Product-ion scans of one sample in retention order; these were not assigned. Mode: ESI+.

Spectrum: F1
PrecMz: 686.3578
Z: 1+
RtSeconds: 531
masses: [90.9389,121.0779,133.0859,180.7812,273.2581,274.8645,301.2129,304.3356,318.3699,394.7145,468.3160,496.2847,503.3712,543.2970,658.6440]
heights: [41,39,97,49,50,51,78,45,54,50,43,100,95,46,48]

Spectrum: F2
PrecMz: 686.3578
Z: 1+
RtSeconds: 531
masses: [340.0502,354.9368,387.1602,441.3559,459.2569,496.2811,497.3261,568.2815,587.4706,625.5786,626.2573,627.2858,628.1533,630.2349,642.2827,651.2429,654.8041,656.6136,668.3845,669.4373,670.1002,677.5158]
heights: [6,5,13,8,12,5,9,6,6,6,15,39,17,6,6,16,5,9,51,100,7,7]

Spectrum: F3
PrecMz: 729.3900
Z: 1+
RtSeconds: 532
masses: [439.3123,573.5416,609.4219,613.2803,614.3514,639.4720,644.3323,647.5691,652.7796,655.4012,669.3661,670.4429,671.4574,672.3414,682.9896,685.2908,693.2617,697.3352,699.4565,710.8849,711.6581,712.5065]
heights: [6,6,6,10,9,6,24,10,5,9,73,100,37,6,5,8,13,6,7,20,34,16]

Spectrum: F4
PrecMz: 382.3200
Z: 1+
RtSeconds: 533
masses: [168.0508,224.0557,326.2661,327.1315,365.2740]
heights: [100,33,30,4,3]

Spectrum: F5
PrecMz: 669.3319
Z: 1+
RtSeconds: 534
masses: [181.0263,189.0315,227.0474,245.0940,283.1096,313.1204,369.1831,383.1990,501.1449,557.2067,613.2697,669.3324]
heights: [18,3,3,8,12,32,100,3,4,55,90,38]

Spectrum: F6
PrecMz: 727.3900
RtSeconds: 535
masses: [221.9950,265.2258,455.2416,459.3251,471.2134,528.3560,569.4118,573.5830,595.7503,607.5615,615.5163,642.3911,664.3096,667.2694,668.4990,669.4111,670.2932,681.1882,687.3066,691.1907,701.8765,709.3713]
heights: [7,10,11,6,18,9,9,28,14,9,7,11,10,50,20,100,12,11,7,19,8,15]

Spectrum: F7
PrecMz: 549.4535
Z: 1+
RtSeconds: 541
masses: [227.0703,237.1352,265.1848,293.1144,401.2977,402.2917,419.2325,429.0489,449.2599,461.1055,488.6786,489.3236,490.5329,491.4327,505.1823,513.2368,514.2133,527.0130,530.2640,531.3965,532.4245,540.6876]
heights: [9,13,12,10,18,38,9,12,9,16,12,35,38,70,27,19,11,21,9,100,30,18]

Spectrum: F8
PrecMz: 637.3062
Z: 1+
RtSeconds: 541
masses: [337.0243,393.0869,469.1180,525.1802,581.2426,637.3021]
heights: [7,17,5,39,100,11]

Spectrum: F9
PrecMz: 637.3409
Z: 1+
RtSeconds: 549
masses: [165.0315,241.0632,297.1256,353.1884,393.0875,525.1599,525.2261,581.2184,581.2869,637.3442]
heights: [14,8,12,100,6,9,23,16,86,96]

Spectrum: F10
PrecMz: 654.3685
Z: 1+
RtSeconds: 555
masses: [594.4644,596.5217,597.3129,598.3812,636.2957,637.4027]
heights: [5,4,4,5,8,100]

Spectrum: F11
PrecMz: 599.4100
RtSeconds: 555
masses: [97.1011,111.1168,117.0910,133.0861,134.0892,168.0574,177.1122,178.1160,221.1393,224.1208,299.2940,313.1214,369.1830,371.2264,487.1273,543.1914,581.4604]
heights: [7,4,8,100,9,9,37,4,5,9,6,8,5,7,5,30,5]

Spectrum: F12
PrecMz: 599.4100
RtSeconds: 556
masses: [219.1218,220.1802,221.1285,543.2086,581.4347,582.4244]
heights: [13,14,7,7,100,66]

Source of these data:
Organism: Homo sapiens
Acquired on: LTQ Velos ETD
Preparation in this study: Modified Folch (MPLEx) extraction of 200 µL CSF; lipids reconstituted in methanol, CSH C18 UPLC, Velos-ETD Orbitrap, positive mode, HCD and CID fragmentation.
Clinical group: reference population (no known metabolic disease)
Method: lipidomics LC-MS/MS positive mode
Material: cerebrospinal fluid
Study: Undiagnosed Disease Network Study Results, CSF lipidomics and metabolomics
